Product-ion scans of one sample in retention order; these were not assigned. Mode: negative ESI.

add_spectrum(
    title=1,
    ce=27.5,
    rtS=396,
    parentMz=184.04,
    x=[56.83,69.01,88.92,97.11,100.93,108.98,123.06,124.84,139.04,140.16,140.99,165.05,165.92,167.10],
    rel_int=[8.59,14.70,83.94,15.60,10.39,9.94,6.59,8.42,100.00,13.71,27.81,86.23,16.17,18.48]
)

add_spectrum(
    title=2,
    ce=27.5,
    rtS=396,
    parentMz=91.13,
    x=[58.89,70.98,74.96,88.88,90.94],
    rel_int=[4.82,9.94,0.63,4.51,100.00]
)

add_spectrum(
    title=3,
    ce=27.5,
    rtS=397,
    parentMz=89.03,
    x=[87.98,88.91],
    rel_int=[6.68,100.00]
)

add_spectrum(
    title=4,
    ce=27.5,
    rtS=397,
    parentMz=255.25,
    x=[142.98,211.07,225.02,226.19,233.03,236.79,237.94,239.16,241.43,242.13,245.45,246.13,246.94,255.15],
    rel_int=[2.32,24.06,2.59,4.03,4.68,100.00,4.70,2.98,2.15,4.41,11.03,10.98,4.82,49.44]
)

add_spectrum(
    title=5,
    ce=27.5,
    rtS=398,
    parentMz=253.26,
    x=[138.91,164.24,180.75,208.88,210.08,224.02,234.04,234.98,235.93,238.18,243.23,244.29,244.93,253.08],
    rel_int=[2.54,4.53,4.01,6.40,7.82,2.89,36.18,100.00,10.89,5.40,5.97,13.23,6.85,26.10]
)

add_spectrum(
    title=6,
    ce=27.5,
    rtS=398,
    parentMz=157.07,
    x=[84.99,95.01,100.83,111.05,111.99,112.95,127.95,128.72,138.97,157.07],
    rel_int=[0.66,1.09,1.07,1.31,1.03,6.30,0.88,2.58,8.64,100.00]
)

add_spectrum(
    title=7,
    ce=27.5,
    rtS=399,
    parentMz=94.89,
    x=[94.04,94.89],
    rel_int=[7.20,100.00]
)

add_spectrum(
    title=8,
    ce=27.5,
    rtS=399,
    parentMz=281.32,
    x=[149.02,224.28,236.94,237.96,253.26,259.00,260.10,262.30,263.04,264.05,265.09,272.11,272.97,281.31],
    rel_int=[27.69,25.56,79.44,34.74,32.30,53.91,50.68,27.59,100.00,41.19,20.19,97.07,43.80,59.18]
)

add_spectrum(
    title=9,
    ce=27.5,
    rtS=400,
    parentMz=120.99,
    x=[77.03,92.97,100.87,120.90],
    rel_int=[2.86,0.58,0.67,100.00]
)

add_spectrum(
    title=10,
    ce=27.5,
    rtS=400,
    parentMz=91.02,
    x=[58.98,70.93,88.78,90.96],
    rel_int=[7.53,5.17,3.77,100.00]
)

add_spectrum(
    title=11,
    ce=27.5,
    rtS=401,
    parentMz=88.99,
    x=[88.04,89.01],
    rel_int=[3.60,100.00]
)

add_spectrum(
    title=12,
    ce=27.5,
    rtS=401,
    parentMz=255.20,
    x=[112.83,135.23,178.07,184.95,209.99,211.12,233.95,236.20,236.89,237.90,245.03,246.01,251.96,255.05],
    rel_int=[3.07,3.44,2.86,7.16,4.93,10.63,14.76,32.71,100.00,17.31,8.63,30.54,4.34,56.84]
)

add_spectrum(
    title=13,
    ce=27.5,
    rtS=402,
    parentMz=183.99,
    x=[89.00,97.03,109.04,113.77,118.95,138.97,140.06,152.99,154.19,155.03,164.94,166.00,174.92,181.14],
    rel_int=[61.23,9.13,12.54,7.12,6.28,100.00,30.81,6.87,11.80,17.19,89.31,20.90,30.86,7.23]
)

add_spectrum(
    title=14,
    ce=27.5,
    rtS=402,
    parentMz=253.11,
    x=[147.02,197.22,206.07,208.87,221.14,223.10,229.77,231.19,233.81,235.00,235.94,243.57,252.78,253.51],
    rel_int=[2.19,4.77,3.22,2.85,2.77,2.29,3.59,5.96,22.74,100.00,10.25,12.27,14.53,7.82]
)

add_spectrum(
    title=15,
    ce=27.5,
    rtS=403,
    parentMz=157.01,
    x=[56.96,96.95,110.92,112.95,128.19,128.99,137.95,139.00,157.10],
    rel_int=[0.51,1.43,0.98,10.27,1.22,0.50,2.66,4.71,100.00]
)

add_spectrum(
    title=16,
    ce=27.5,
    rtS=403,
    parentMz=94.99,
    x=[94.05,94.89],
    rel_int=[8.94,100.00]
)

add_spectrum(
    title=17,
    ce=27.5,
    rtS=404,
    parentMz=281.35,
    x=[82.97,221.24,235.17,236.91,238.01,244.41,258.68,262.97,264.17,266.94,271.07,272.24,272.98,281.11],
    rel_int=[16.97,25.81,60.40,78.86,22.19,16.52,74.95,100.00,66.65,9.53,40.58,70.31,15.71,87.79]
)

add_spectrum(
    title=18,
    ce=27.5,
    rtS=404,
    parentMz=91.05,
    x=[59.04,70.87,88.87,90.87],
    rel_int=[4.15,9.00,4.84,100.00]
)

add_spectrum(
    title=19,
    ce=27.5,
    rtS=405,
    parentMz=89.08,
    x=[87.99,88.89],
    rel_int=[6.67,100.00]
)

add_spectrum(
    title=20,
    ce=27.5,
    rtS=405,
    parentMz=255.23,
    x=[211.12,222.03,226.08,227.02,233.01,234.20,235.83,236.98,237.97,240.70,244.84,245.86,246.79,255.22],
    rel_int=[4.47,4.02,4.00,3.59,4.51,3.92,16.43,100.00,12.51,4.27,22.56,14.25,8.22,40.43]
)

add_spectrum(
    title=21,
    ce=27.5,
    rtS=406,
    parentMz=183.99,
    x=[57.02,68.93,72.85,88.96,101.01,111.07,112.19,139.03,140.14,151.07,164.98,166.01,167.04,175.55],
    rel_int=[22.09,12.40,9.81,61.33,16.89,4.79,13.48,100.00,32.20,4.73,63.72,22.08,5.08,10.50]
)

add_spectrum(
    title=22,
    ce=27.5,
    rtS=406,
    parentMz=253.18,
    x=[102.85,208.87,220.74,225.16,229.92,231.03,233.75,234.99,236.10,237.11,243.07,244.55,251.56,253.18],
    rel_int=[2.02,7.62,2.51,5.45,5.37,2.31,25.27,100.00,8.47,2.10,5.48,6.68,2.73,20.12]
)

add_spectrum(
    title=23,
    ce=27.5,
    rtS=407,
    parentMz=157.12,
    x=[83.00,95.10,100.86,111.02,111.93,113.05,114.10,124.89,128.09,139.06,157.07],
    rel_int=[0.94,0.58,1.11,1.81,1.42,6.99,1.84,0.81,1.38,4.05,100.00]
)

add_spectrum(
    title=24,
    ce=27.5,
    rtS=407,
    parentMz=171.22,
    x=[74.94,97.04,109.22,111.22,125.18,126.07,127.09,139.42,141.13,143.01,152.05,153.00,154.07,171.02],
    rel_int=[2.21,1.69,1.54,2.33,6.38,2.84,26.56,2.92,1.99,3.21,1.83,19.78,4.28,100.00]
)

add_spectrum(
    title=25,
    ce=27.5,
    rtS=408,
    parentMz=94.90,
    x=[94.86],
    rel_int=[100.00]
)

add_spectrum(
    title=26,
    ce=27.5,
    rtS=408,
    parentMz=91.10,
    x=[58.97,70.98,88.92,91.00],
    rel_int=[3.70,8.50,4.68,100.00]
)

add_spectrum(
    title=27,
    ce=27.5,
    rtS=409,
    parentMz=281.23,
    x=[99.91,181.12,193.11,209.34,236.83,250.57,262.07,263.11,264.17,269.90,271.05,272.12,272.96,281.05],
    rel_int=[14.40,13.82,10.28,29.59,100.00,27.10,10.61,66.06,27.95,52.93,20.81,38.23,22.40,36.25]
)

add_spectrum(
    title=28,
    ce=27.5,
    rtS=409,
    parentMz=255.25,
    x=[183.28,193.30,197.19,211.15,212.95,232.00,235.79,236.95,237.87,239.36,242.80,245.67,246.75,255.18],
    rel_int=[6.70,2.36,5.74,21.53,2.17,18.96,9.50,100.00,9.59,5.47,9.27,19.92,24.24,55.13]
)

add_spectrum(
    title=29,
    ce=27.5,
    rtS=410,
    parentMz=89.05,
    x=[88.96],
    rel_int=[100.00]
)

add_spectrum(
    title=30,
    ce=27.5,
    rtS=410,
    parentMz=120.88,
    x=[76.96,120.96],
    rel_int=[4.55,100.00]
)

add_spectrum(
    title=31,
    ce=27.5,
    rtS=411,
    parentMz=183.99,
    x=[85.85,88.96,91.90,96.96,108.87,139.07,140.07,141.06,146.90,154.94,156.97,164.96,166.01,167.09],
    rel_int=[10.75,22.25,6.62,8.64,11.03,100.00,15.56,15.30,4.09,6.93,5.44,60.55,17.16,6.12]
)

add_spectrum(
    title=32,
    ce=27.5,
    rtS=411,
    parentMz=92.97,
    x=[92.99],
    rel_int=[100.00]
)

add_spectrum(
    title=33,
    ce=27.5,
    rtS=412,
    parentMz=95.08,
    x=[93.90,94.97],
    rel_int=[8.10,100.00]
)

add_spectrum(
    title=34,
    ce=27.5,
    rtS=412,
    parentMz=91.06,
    x=[58.99,70.87,88.98,90.98],
    rel_int=[5.19,9.18,0.75,100.00]
)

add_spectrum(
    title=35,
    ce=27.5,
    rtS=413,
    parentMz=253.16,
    x=[108.89,163.50,165.22,209.08,211.09,225.14,230.78,231.98,233.97,234.93,235.84,241.13,243.88,252.83],
    rel_int=[2.75,4.86,3.52,8.23,5.45,5.98,18.13,3.37,10.77,100.00,16.93,3.83,9.07,21.08]
)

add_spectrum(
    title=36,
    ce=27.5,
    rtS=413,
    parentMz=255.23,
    x=[101.93,182.88,211.09,223.17,223.98,233.33,236.05,236.85,237.82,245.04,245.81,247.02,255.01,255.61],
    rel_int=[6.98,2.75,9.12,4.89,4.67,6.53,33.81,100.00,8.83,17.91,19.62,11.80,46.88,4.02]
)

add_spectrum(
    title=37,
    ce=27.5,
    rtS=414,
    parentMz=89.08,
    x=[88.04,88.93],
    rel_int=[9.56,100.00]
)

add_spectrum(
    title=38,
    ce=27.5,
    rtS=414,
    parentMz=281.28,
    x=[198.16,209.91,219.69,236.87,239.11,255.84,263.30,264.21,264.97,267.06,270.97,271.98,272.91,281.05],
    rel_int=[13.71,15.06,23.79,28.54,19.74,50.59,22.07,10.48,13.28,55.52,12.13,100.00,18.05,95.12]
)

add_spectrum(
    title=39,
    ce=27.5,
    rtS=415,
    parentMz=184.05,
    x=[69.04,88.98,95.10,101.01,106.43,121.02,125.05,136.64,139.10,140.07,154.95,164.92,165.97,170.12],
    rel_int=[16.42,65.23,14.82,11.19,13.94,5.67,28.64,8.85,76.76,14.22,26.34,100.00,30.64,6.00]
)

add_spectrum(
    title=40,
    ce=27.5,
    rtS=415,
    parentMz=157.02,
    x=[59.08,94.83,101.05,111.04,112.91,127.89,130.13,138.96,156.99],
    rel_int=[0.92,1.80,1.13,0.93,5.84,0.76,1.25,5.75,100.00]
)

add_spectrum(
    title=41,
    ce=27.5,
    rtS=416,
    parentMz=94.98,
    x=[93.96,94.88],
    rel_int=[8.34,100.00]
)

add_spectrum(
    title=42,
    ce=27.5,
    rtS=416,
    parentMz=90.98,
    x=[58.81,70.95,89.03,91.02],
    rel_int=[6.27,7.45,1.98,100.00]
)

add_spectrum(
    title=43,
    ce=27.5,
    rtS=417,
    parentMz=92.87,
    x=[92.32,92.99],
    rel_int=[8.37,100.00]
)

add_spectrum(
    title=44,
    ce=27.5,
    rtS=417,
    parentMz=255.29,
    x=[106.80,139.08,199.12,210.04,210.96,226.99,232.92,233.62,236.83,238.00,244.94,245.94,246.70,255.22],
    rel_int=[2.44,2.42,3.74,2.38,8.01,4.67,3.78,3.39,100.00,15.23,5.85,26.32,6.61,46.00]
)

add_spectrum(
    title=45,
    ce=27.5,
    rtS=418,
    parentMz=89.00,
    x=[88.00,88.88],
    rel_int=[4.22,100.00]
)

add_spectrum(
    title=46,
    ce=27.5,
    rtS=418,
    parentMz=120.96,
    x=[77.09,92.79,120.91],
    rel_int=[3.84,1.51,100.00]
)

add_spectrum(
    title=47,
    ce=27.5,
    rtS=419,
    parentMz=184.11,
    x=[56.90,68.96,89.02,96.94,101.02,109.01,120.99,124.99,139.03,140.11,141.16,142.14,165.00,166.06],
    rel_int=[10.39,16.17,58.54,16.64,13.06,7.84,14.81,7.69,100.00,9.69,37.23,8.01,67.68,8.41]
)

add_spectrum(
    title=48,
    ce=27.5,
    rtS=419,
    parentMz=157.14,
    x=[100.93,102.01,111.19,112.99,114.95,127.08,138.98,157.02],
    rel_int=[2.59,0.71,3.43,5.34,0.74,0.61,7.24,100.00]
)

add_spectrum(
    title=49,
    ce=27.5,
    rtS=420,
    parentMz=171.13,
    x=[74.89,96.67,111.02,112.02,124.99,126.01,127.01,128.14,143.08,150.67,152.11,152.98,154.12,171.12],
    rel_int=[1.81,5.98,2.13,1.98,4.40,4.00,32.76,3.05,2.21,1.90,9.00,26.51,6.17,100.00]
)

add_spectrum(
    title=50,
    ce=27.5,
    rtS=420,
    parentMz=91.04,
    x=[58.95,70.98,88.87,90.93],
    rel_int=[5.23,6.75,2.01,100.00]
)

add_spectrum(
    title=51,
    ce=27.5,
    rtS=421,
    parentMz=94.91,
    x=[93.84,94.89],
    rel_int=[7.02,100.00]
)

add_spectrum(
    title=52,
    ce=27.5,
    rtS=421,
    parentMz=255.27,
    x=[85.02,193.07,199.04,211.06,213.48,232.37,233.34,236.13,236.90,237.98,245.03,245.86,247.02,255.19],
    rel_int=[3.11,6.29,4.33,14.28,7.51,9.53,7.73,22.36,100.00,15.06,9.44,35.23,24.11,35.50]
)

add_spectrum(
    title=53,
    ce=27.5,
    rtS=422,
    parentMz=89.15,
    x=[58.94,70.90,88.95],
    rel_int=[1.05,0.56,100.00]
)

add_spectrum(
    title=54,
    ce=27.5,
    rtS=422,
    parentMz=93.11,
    x=[92.87],
    rel_int=[100.00]
)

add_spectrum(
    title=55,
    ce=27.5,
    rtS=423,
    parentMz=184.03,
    x=[56.93,88.85,101.20,109.05,121.17,122.78,137.03,139.05,140.09,141.03,150.82,155.12,165.05,166.10],
    rel_int=[11.44,94.73,18.70,13.34,10.90,12.73,21.52,100.00,19.71,12.70,14.05,20.25,85.45,25.73]
)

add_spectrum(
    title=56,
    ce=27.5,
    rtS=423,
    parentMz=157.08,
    x=[84.94,95.03,100.92,110.92,112.96,114.15,115.16,117.10,125.96,126.93,137.97,139.07,140.02,157.02],
    rel_int=[0.70,1.42,1.26,1.10,10.19,0.74,1.13,0.57,0.75,1.28,1.07,9.11,0.77,100.00]
)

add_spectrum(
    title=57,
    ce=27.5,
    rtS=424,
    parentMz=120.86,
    x=[76.99,92.91,120.95],
    rel_int=[2.14,0.70,100.00]
)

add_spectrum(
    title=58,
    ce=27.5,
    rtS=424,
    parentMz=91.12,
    x=[59.05,70.95,88.90,90.82],
    rel_int=[4.63,7.40,2.20,100.00]
)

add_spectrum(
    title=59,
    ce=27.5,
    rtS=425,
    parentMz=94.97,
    x=[94.86],
    rel_int=[100.00]
)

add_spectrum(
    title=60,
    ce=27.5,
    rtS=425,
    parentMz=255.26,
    x=[183.14,193.18,210.66,211.28,212.25,225.94,234.68,235.97,236.93,238.08,245.09,246.04,246.86,255.11],
    rel_int=[14.79,29.47,13.82,8.65,8.91,18.73,5.62,27.66,83.11,13.13,20.20,100.00,6.16,98.19]
)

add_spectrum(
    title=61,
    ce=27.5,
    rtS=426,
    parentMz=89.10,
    x=[70.97,88.84],
    rel_int=[0.69,100.00]
)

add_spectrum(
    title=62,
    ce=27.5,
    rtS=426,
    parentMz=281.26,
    x=[171.15,224.11,235.98,237.00,238.08,255.04,258.80,259.76,262.63,263.29,267.14,271.87,272.83,281.38],
    rel_int=[7.07,20.07,12.41,100.00,5.58,38.11,33.33,8.91,59.03,12.92,10.86,18.68,23.75,58.59]
)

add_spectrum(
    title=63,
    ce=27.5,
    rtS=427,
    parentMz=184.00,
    x=[68.97,89.01,92.07,100.89,121.34,123.02,139.10,140.09,140.98,154.99,161.38,165.10,166.14,174.03],
    rel_int=[13.65,67.38,10.11,7.06,6.01,11.15,83.74,31.59,20.02,10.82,17.08,100.00,7.92,22.40]
)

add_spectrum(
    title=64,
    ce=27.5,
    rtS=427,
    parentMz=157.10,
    x=[84.02,96.82,100.90,110.93,112.98,113.64,116.95,126.03,139.09,140.01,148.04,157.06],
    rel_int=[0.66,1.45,0.69,1.09,6.29,1.03,0.72,1.47,3.50,0.60,0.59,100.00]
)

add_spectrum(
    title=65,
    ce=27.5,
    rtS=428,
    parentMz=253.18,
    x=[166.02,191.14,208.99,220.76,231.05,234.01,234.95,236.03,238.34,239.03,243.58,244.39,252.89,253.52],
    rel_int=[1.91,3.00,18.12,2.17,4.89,41.60,100.00,2.94,3.04,6.72,8.51,22.34,27.17,1.82]
)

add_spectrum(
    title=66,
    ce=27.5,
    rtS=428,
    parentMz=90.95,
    x=[59.09,71.00,89.00,90.85],
    rel_int=[4.93,9.47,5.02,100.00]
)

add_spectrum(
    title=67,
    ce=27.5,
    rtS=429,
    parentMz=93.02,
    x=[92.88],
    rel_int=[100.00]
)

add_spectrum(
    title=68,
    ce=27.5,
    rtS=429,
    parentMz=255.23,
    x=[193.10,211.14,214.26,225.37,232.86,235.20,235.97,236.86,237.93,241.33,246.12,246.97,251.96,255.10],
    rel_int=[13.16,27.93,7.40,6.59,5.71,7.35,27.17,100.00,40.77,11.73,59.47,21.68,5.95,69.04]
)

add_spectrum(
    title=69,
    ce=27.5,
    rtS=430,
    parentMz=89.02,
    x=[88.91],
    rel_int=[100.00]
)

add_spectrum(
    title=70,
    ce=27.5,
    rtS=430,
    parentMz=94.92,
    x=[93.98,94.91],
    rel_int=[8.36,100.00]
)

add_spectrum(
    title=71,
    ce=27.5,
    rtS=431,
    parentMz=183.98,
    x=[68.99,88.91,99.24,111.07,113.65,121.02,125.06,138.96,139.94,141.16,155.01,164.98,165.96,167.03],
    rel_int=[8.36,50.20,10.26,16.99,20.23,14.33,31.54,100.00,21.64,14.09,10.17,69.09,31.35,14.59]
)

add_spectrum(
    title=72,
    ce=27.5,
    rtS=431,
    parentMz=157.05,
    x=[70.89,100.97,111.03,112.25,113.01,125.06,127.03,128.11,138.93,157.10],
    rel_int=[1.08,3.44,1.62,1.73,9.88,1.36,1.04,1.40,7.09,100.00]
)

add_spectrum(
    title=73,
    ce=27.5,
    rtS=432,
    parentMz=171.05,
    x=[59.07,75.04,101.06,106.22,112.92,125.04,126.09,127.14,128.06,150.03,152.13,153.03,154.08,171.04],
    rel_int=[1.26,3.93,2.03,3.96,1.88,8.12,9.25,24.79,3.14,1.63,8.13,21.04,3.42,100.00]
)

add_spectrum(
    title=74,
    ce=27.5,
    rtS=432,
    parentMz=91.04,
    x=[58.91,70.89,88.97,90.95],
    rel_int=[6.63,6.71,3.73,100.00]
)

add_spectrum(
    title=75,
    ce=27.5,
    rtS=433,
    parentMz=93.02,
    x=[93.03],
    rel_int=[100.00]
)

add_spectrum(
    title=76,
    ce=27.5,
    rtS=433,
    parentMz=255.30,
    x=[100.71,112.96,136.68,167.94,196.83,210.94,232.10,233.65,236.02,236.87,238.06,246.20,247.01,255.13],
    rel_int=[5.34,7.60,4.05,8.42,4.06,23.34,7.52,5.89,23.41,100.00,9.39,23.45,4.56,93.16]
)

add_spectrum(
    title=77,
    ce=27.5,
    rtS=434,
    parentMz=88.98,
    x=[88.93],
    rel_int=[100.00]
)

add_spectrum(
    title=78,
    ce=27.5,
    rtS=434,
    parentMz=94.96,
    x=[76.96,94.83],
    rel_int=[0.13,100.00]
)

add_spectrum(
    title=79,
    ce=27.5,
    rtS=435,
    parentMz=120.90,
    x=[61.03,77.01,92.76,106.04,121.01],
    rel_int=[0.68,4.18,1.03,0.72,100.00]
)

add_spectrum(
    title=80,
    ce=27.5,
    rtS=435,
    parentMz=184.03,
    x=[56.96,69.11,89.02,96.99,100.97,124.07,127.18,139.08,140.02,141.11,153.19,155.12,164.88,166.08],
    rel_int=[6.08,12.24,26.86,6.08,12.56,6.57,5.44,100.00,6.88,18.86,5.75,23.01,82.08,23.74]
)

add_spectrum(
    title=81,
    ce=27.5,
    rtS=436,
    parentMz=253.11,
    x=[115.02,162.16,162.97,178.93,207.88,208.95,209.98,230.87,233.86,234.90,235.85,242.99,244.07,253.18],
    rel_int=[3.50,5.17,4.20,3.79,3.78,32.52,6.48,10.10,24.35,100.00,14.06,3.60,23.50,23.13]
)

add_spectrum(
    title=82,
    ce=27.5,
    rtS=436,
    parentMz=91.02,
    x=[58.90,71.05,88.89,90.90],
    rel_int=[6.58,7.15,5.64,100.00]
)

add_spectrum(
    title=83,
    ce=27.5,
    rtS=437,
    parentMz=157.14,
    x=[100.94,111.27,113.00,116.01,120.95,129.85,138.07,139.04,157.15],
    rel_int=[2.39,1.13,3.75,0.62,0.72,1.85,0.80,8.63,100.00]
)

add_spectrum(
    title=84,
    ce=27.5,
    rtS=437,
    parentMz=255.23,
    x=[137.03,192.15,206.99,210.26,211.52,226.07,230.04,232.58,235.74,237.09,237.84,245.03,245.90,255.29],
    rel_int=[9.47,7.06,7.22,5.05,15.38,13.40,5.00,19.89,36.72,100.00,8.79,8.57,28.81,76.07]
)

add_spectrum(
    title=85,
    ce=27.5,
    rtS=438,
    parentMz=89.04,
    x=[88.06,89.00],
    rel_int=[7.03,100.00]
)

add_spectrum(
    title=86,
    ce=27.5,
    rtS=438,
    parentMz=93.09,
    x=[92.88],
    rel_int=[100.00]
)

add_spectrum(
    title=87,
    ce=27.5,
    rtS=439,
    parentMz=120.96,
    x=[76.98,121.00],
    rel_int=[3.93,100.00]
)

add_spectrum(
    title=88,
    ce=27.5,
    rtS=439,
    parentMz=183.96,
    x=[68.83,88.99,91.96,101.01,109.11,121.05,127.13,139.09,140.03,141.73,147.01,155.16,165.05,165.83],
    rel_int=[12.02,51.22,9.63,14.51,8.27,8.50,10.97,100.00,15.43,10.75,8.47,23.00,71.83,10.05]
)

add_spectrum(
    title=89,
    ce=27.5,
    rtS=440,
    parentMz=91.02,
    x=[58.95,70.95,88.92,90.84],
    rel_int=[5.18,9.47,2.12,100.00]
)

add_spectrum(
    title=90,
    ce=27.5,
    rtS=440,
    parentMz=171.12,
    x=[59.02,98.97,111.06,112.75,124.94,126.43,127.12,128.35,140.02,150.07,152.03,153.05,154.10,171.04],
    rel_int=[0.90,2.89,1.10,1.10,3.24,5.61,17.80,1.43,1.41,0.72,3.25,9.36,3.41,100.00]
)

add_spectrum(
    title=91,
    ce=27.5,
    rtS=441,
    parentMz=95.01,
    x=[94.14,94.94],
    rel_int=[18.41,100.00]
)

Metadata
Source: Rattus norvegicus
Instrument: Thermo Q Exactive Orbitrap
Study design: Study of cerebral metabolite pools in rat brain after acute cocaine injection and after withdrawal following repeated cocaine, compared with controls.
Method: negative mode, reversed phase C18-PFP
Material: brain tissue
Sample: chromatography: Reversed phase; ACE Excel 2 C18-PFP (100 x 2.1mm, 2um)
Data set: Cocaine administration and withdrawal
